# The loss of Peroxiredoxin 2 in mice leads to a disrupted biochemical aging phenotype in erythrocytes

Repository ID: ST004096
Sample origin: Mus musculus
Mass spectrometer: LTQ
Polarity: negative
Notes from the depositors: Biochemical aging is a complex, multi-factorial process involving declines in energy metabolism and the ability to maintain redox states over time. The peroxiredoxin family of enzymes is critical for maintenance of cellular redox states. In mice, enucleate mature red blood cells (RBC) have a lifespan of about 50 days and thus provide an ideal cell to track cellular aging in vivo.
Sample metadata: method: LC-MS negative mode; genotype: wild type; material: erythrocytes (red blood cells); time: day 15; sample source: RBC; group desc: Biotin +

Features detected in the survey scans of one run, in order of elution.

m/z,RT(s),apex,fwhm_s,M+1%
693.5,366,4.6e3,11,-
207.1,366,4.4e3,12,-
668.5,366,3.6e3,7,-
704.6,366,3.5e3,3,-
907.2,366,3.5e3,5,-
864.5,366,3.3e3,3,-
383.4,366,3.2e3,5,-
380.4,366,3.0e3,9,-
751.6,366,2.9e3,6,-
327.3,367,7.0e3,6,-
609.6,367,4.3e3,3,-
597.1,367,3.9e3,5,-
750.0,367,2.5e3,3,-
616.5,367,2.4e3,5,-
282.4,367,8.4e3,7,-
744.5,367,6.4e3,3,44
609.9,367,5.2e3,3,-
644.7,367,4.4e3,6,-
534.4,367,4.3e3,7,-
422.5,367,4.3e3,13,-
654.7,367,4.1e3,7,-
302.5,367,3.9e3,5,-
274.4,367,3.7e3,8,-
746.5,367,3.4e3,7,-
196.2,367,3.2e3,8,-
265.3,367,3.1e3,6,-
378.4,367,2.4e3,7,-
901.7,367,2.3e3,3,-
879.9,368,1.3e4,8,-
505.8,368,9.7e3,4,-
463.8,368,7.3e3,4,-
479.7,368,5.3e3,3,-
732.6,368,5.2e3,14,-
393.6,368,4.3e3,9,-
697.5,368,4.0e3,4,-
429.2,368,3.8e3,8,-
850.3,368,3.6e3,12,-
258.5,368,3.6e3,3,-
556.3,368,3.5e3,3,-
830.2,368,3.5e3,5,-
602.6,368,3.4e3,6,-
272.2,368,3.0e3,6,-
716.3,368,3.0e3,3,-
377.2,368,2.1e3,2,-
753.4,368,2.1e3,3,-
495.5,368,1.8e3,3,-
888.4,368,1.2e4,6,58
381.5,368,9.6e3,8,-
181.2,368,7.1e3,6,-
690.6,368,5.6e3,7,-
695.5,368,5.2e3,6,-
206.3,368,4.5e3,10,-
100.2,368,4.2e3,12,-
890.9,368,3.8e3,4,-
521.5,368,3.5e3,14,-
523.5,368,1.8e3,3,-
428.3,368,1.5e3,4,-
648.0,369,9.7e3,9,-
808.4,369,9.1e3,8,-
465.5,369,5.7e3,16,-
677.7,369,4.0e3,10,-
849.6,369,3.7e3,5,-
891.3,369,3.5e3,4,-
856.6,369,3.4e3,3,-
390.8,369,3.0e3,5,-
312.2,369,2.8e3,2,-
298.4,369,1.0e4,3,-
373.1,369,9.7e3,5,-
884.1,369,8.5e3,16,-
242.4,369,7.6e3,8,-
794.5,369,6.2e3,3,-
460.5,369,6.1e3,5,-
714.5,369,5.8e3,8,-
618.6,369,5.6e3,7,-
841.9,369,5.5e3,7,-
793.6,369,5.2e3,3,-
627.2,369,4.3e3,4,-
142.2,369,4.0e3,10,-
689.3,369,3.6e3,3,-
623.7,369,3.5e3,16,-
235.2,369,3.4e3,9,-
456.4,369,2.7e3,5,-
218.2,369,2.3e3,3,-
494.4,369,2.1e3,3,-
304.5,369,2.0e3,6,-
435.1,369,1.8e3,2,-
349.4,369,1.6e3,3,-
659.7,369,9.3e3,9,-
144.3,369,8.8e3,15,-
866.1,369,7.9e3,5,-
507.7,369,6.7e3,4,49
903.8,369,6.6e3,4,-
474.4,369,6.2e3,3,-
338.5,369,4.9e3,7,-
501.3,369,2.9e3,4,-
901.3,369,2.9e3,3,-
603.6,369,2.9e3,5,-
772.8,369,2.4e3,4,-
826.6,369,2.3e3,9,-
292.3,369,2.2e3,10,-
564.6,370,1.1e4,12,-
880.2,370,1.0e4,6,66
818.3,370,8.6e3,5,68
407.6,370,8.0e3,6,-
276.4,370,5.1e3,4,-
208.2,370,4.4e3,13,-
421.5,370,4.4e3,3,-
354.8,370,4.3e3,3,-
680.8,370,4.1e3,16,-
340.7,370,3.9e3,3,-
156.2,370,3.1e3,10,-
552.9,370,3.1e3,3,-
376.3,370,2.9e3,9,-
682.8,370,2.8e3,6,-
361.4,370,2.8e3,8,-
307.3,370,2.5e3,9,-
597.7,370,2.5e3,5,-
452.3,370,2.5e3,2,-
419.5,370,9.8e3,12,-
804.3,370,8.3e3,7,62
709.5,370,7.2e3,7,60
423.4,370,4.9e3,6,-
824.1,370,3.9e3,4,-
675.6,370,3.5e3,3,-
412.7,370,3.3e3,4,-
809.2,370,3.2e3,4,-
843.4,370,3.1e3,4,-
628.4,370,2.5e3,6,-
287.3,370,2.4e3,3,-
909.9,370,2.1e3,5,-
847.1,371,1.2e4,5,53
837.5,371,4.8e3,5,-
398.5,371,4.8e3,6,-
689.9,371,4.8e3,2,-
778.3,371,4.7e3,5,-
374.4,371,4.1e3,11,-
438.5,371,3.5e3,6,-
541.6,371,3.3e3,7,-
733.5,371,3.2e3,14,-
904.8,371,2.9e3,7,-
503.2,371,2.3e3,4,-
538.4,371,2.0e3,3,-
845.5,371,7.7e3,7,-
748.6,371,5.6e3,3,-
400.6,371,4.0e3,6,-
708.4,371,3.8e3,3,-
360.6,371,3.6e3,3,-
536.6,371,2.6e3,4,-
917.4,371,2.5e3,2,-
401.4,371,2.4e3,4,-
268.3,371,2.3e3,6,-
322.5,371,2.0e3,4,-
773.7,371,7.6e3,5,-
867.2,371,4.9e3,10,-
492.4,371,3.7e3,6,-
451.5,371,3.6e3,4,-
817.3,371,3.4e3,5,-
272.9,371,3.3e3,3,-
457.2,371,3.0e3,6,-
894.0,371,2.8e3,10,-
302.4,371,2.7e3,7,-
548.4,371,2.1e3,3,-
788.9,372,6.4e3,5,-
399.2,372,5.8e3,10,-
681.6,372,4.5e3,5,-
433.5,372,4.0e3,3,-
625.2,372,3.5e3,7,-
552.5,372,3.4e3,7,-
795.4,372,3.3e3,5,-
641.5,372,3.2e3,3,-
377.4,372,2.4e3,3,-
839.6,372,2.4e3,3,-
801.9,372,2.3e3,7,-
637.3,372,6.6e3,9,-
372.6,372,6.4e3,9,-
878.5,372,4.9e3,5,-
902.8,372,4.8e3,3,-
607.6,372,3.3e3,6,-
366.5,372,3.2e3,5,-
369.4,372,3.1e3,7,-
386.8,372,2.6e3,4,-
596.6,372,2.4e3,3,-
797.6,372,1.5e3,7,-
887.1,373,1.1e4,3,-
804.6,373,7.1e3,5,-
363.2,373,3.6e3,3,-
258.4,373,3.6e3,3,-
825.5,373,3.5e3,3,-
776.3,373,3.3e3,3,-
688.2,373,3.2e3,3,-
265.2,373,2.8e3,11,-
489.3,373,1.9e3,3,-
738.6,373,1.6e3,5,-
280.6,373,3.8e3,6,-
437.6,373,3.7e3,5,-
508.3,373,3.3e3,3,-
421.1,373,2.8e3,5,-
371.3,373,2.2e3,3,-
385.5,373,2.0e3,4,-
812.6,373,1.3e3,2,-
871.2,374,7.1e3,6,-
415.3,374,5.2e3,12,-
889.0,374,4.3e3,6,69
340.4,374,4.1e3,4,-
349.3,374,2.9e3,5,-
456.5,374,2.5e3,5,-
383.5,374,2.4e3,3,-
432.4,374,2.1e3,3,-
908.0,374,2.0e3,4,-
290.4,374,1.8e3,5,-
436.5,374,1.6e3,3,-
505.0,374,5.7e3,4,-
359.3,374,5.7e3,4,-
724.7,374,4.8e3,3,-
324.5,374,4.0e3,4,-
794.4,374,3.3e3,4,-
360.5,374,2.5e3,3,-
665.7,374,2.3e3,4,-
628.6,374,2.1e3,2,-
580.7,374,1.9e3,3,-
508.8,374,1.6e3,4,-
495.0,374,1.3e3,4,-
824.3,375,7.0e3,7,-
282.3,375,4.9e3,4,-
606.2,375,4.7e3,6,-
692.5,375,3.9e3,3,-
343.5,375,3.2e3,7,-
776.7,375,3.1e3,3,-
462.5,375,3.0e3,5,-
744.5,375,2.9e3,6,-
787.6,375,2.8e3,5,-
478.2,375,2.6e3,3,-
678.3,375,2.6e3,3,-
368.9,375,2.5e3,3,-
440.2,375,1.9e3,4,-
701.5,375,1.8e3,5,-
722.5,375,1.1e4,6,69
464.4,375,8.5e3,3,-
860.7,375,8.1e3,2,-
883.9,375,7.3e3,8,-
731.6,375,6.5e3,6,-
328.6,375,6.5e3,3,-
505.4,375,5.6e3,3,-
398.8,375,5.5e3,3,-
858.6,375,4.4e3,3,-
883.1,375,3.6e3,3,-
674.7,375,3.3e3,4,-
461.4,375,3.3e3,6,-
395.3,375,2.9e3,4,-
711.0,375,2.7e3,5,-
689.7,375,2.7e3,3,-
354.4,375,2.5e3,5,-
422.5,375,2.3e3,5,-
469.2,375,2.1e3,3,-
538.5,375,1.8e3,3,-
736.6,375,1.7e3,2,-
262.3,375,1.6e3,2,-
289.1,375,1.4e3,4,-
606.6,376,1.0e4,4,-
330.6,376,9.1e3,5,-
472.4,376,5.7e3,1,-
666.6,376,5.4e3,4,61
691.7,376,5.1e3,2,-
694.2,376,5.0e3,3,-
651.6,376,4.3e3,2,-
430.6,376,3.5e3,3,-
394.3,376,3.5e3,5,-
780.6,376,3.1e3,5,-
463.4,376,2.7e3,3,-
553.5,376,2.4e3,6,-
850.2,376,2.4e3,3,-
676.8,376,2.3e3,3,-
887.8,376,2.1e3,3,-
583.5,376,2.1e3,4,-
670.5,376,1.8e3,3,-
388.8,376,1.7e3,3,-
534.5,376,1.6e3,3,-
653.7,376,1.6e3,3,-
590.6,376,1.6e3,3,-
224.2,376,1.6e3,4,-
809.5,376,1.5e3,2,-
630.7,376,1.5e3,4,-
554.5,376,8.5e3,3,56
607.2,376,7.5e3,4,-
608.2,376,7.1e3,2,46
870.3,376,6.3e3,11,-
678.7,376,4.8e3,3,54
160.2,376,4.8e3,9,-
441.2,376,4.4e3,4,-
442.4,376,4.2e3,4,-
695.4,376,3.7e3,5,-
818.6,376,3.3e3,1,-
342.5,376,3.2e3,3,-
588.6,376,3.0e3,3,-
484.8,376,2.6e3,2,-
429.4,376,2.3e3,4,-
321.5,376,2.2e3,5,-
224.4,376,2.2e3,3,-
597.6,376,2.2e3,2,-
623.5,376,2.1e3,4,-
816.3,376,2.1e3,7,-
626.8,376,2.0e3,4,-
751.2,376,1.7e3,2,-
426.2,377,4.4e3,3,-
267.2,377,3.6e3,11,-
424.6,377,2.7e3,2,-
625.5,377,2.3e3,3,-
387.1,377,2.2e3,6,-
536.4,377,2.0e3,3,-
837.8,377,1.6e3,2,-
431.3,377,2.5e3,7,-
243.1,378,1.3e4,8,-
236.2,378,1.3e3,2,-
250.6,378,8.3e3,7,-
460.8,378,3.4e3,6,-
264.3,378,2.5e3,4,-
401.2,378,2.1e3,2,-
379.2,378,1.9e3,3,-
501.3,378,1.7e3,4,-
244.9,379,3.8e3,5,-
218.1,379,2.2e3,4,-
490.7,379,2.2e3,4,-
506.8,379,1.6e3,2,-
433.2,379,1.2e3,5,-
727.5,379,1.1e3,3,-
443.8,379,1.1e3,6,-
228.2,379,1.1e4,3,-
242.4,379,5.2e3,7,-
372.4,379,1.9e3,4,-
394.7,379,1.6e3,7,-
402.2,379,1.2e3,5,-
502.6,380,2.9e3,3,-
524.4,380,2.4e3,3,-
234.2,380,2.4e3,5,-
489.6,380,2.0e3,2,-
444.9,380,1.9e3,8,-
471.6,380,1.9e3,4,-
463.6,380,1.8e3,2,-
613.0,380,1.7e3,2,-
414.0,380,1.4e3,4,-
574.3,380,1.3e3,3,-
546.6,380,1.2e3,3,-
521.9,380,1.2e3,3,-
423.0,380,1.2e3,3,-
440.4,380,5.8e3,6,-
367.6,380,4.4e3,2,-
429.5,380,3.1e3,3,-
363.5,380,2.9e3,6,-
387.7,380,2.6e3,6,-
502.3,380,2.5e3,6,-
524.0,380,2.3e3,5,-
444.5,380,1.4e3,7,-
371.4,380,1.2e3,4,-
595.8,380,1.2e3,3,-
362.3,380,1.1e3,2,-
420.1,380,1.1e3,3,-
137.1,381,1.2e4,13,-
316.6,381,1.0e4,20,-
134.3,381,1.0e4,18,-
146.1,381,1.0e4,13,-
104.2,381,1.0e4,3,-
136.2,381,8.8e3,5,-
147.1,381,7.2e3,39,-
132.3,381,6.2e3,16,-
300.2,381,5.4e3,10,-
365.3,381,4.8e3,4,35
170.3,381,4.4e3,4,-
326.9,381,3.2e3,8,-
216.3,381,3.2e3,5,-
400.9,381,3.1e3,3,-
439.0,381,2.8e3,3,-
376.9,381,2.5e3,2,-
266.3,381,2.4e3,4,-
434.6,381,2.1e3,2,-
468.8,381,1.9e3,4,-
586.0,381,1.9e3,3,-
446.9,381,1.8e3,3,-
613.9,381,1.6e3,4,-
357.8,381,1.5e3,5,-
492.8,381,1.5e3,7,-
532.3,381,1.5e3,3,-
457.6,381,1.4e3,1,-
288.5,381,1.4e3,6,-
427.7,381,1.2e3,5,-
645.2,381,1.1e3,3,-
485.7,381,1.0e3,4,-
584.8,381,9.9e2,2,-
734.6,381,9.7e2,3,-
364.3,381,9.9e3,4,-
250.9,381,9.0e3,3,-
312.5,381,7.0e3,7,-
195.0,381,6.8e3,22,-
334.5,381,6.4e3,8,22
233.1,381,5.1e3,5,-
378.7,381,4.1e3,2,-
251.7,381,4.1e3,3,-
363.2,381,4.1e3,3,-
301.2,381,3.9e3,5,-
356.8,381,3.4e3,7,-
272.4,381,2.9e3,7,-
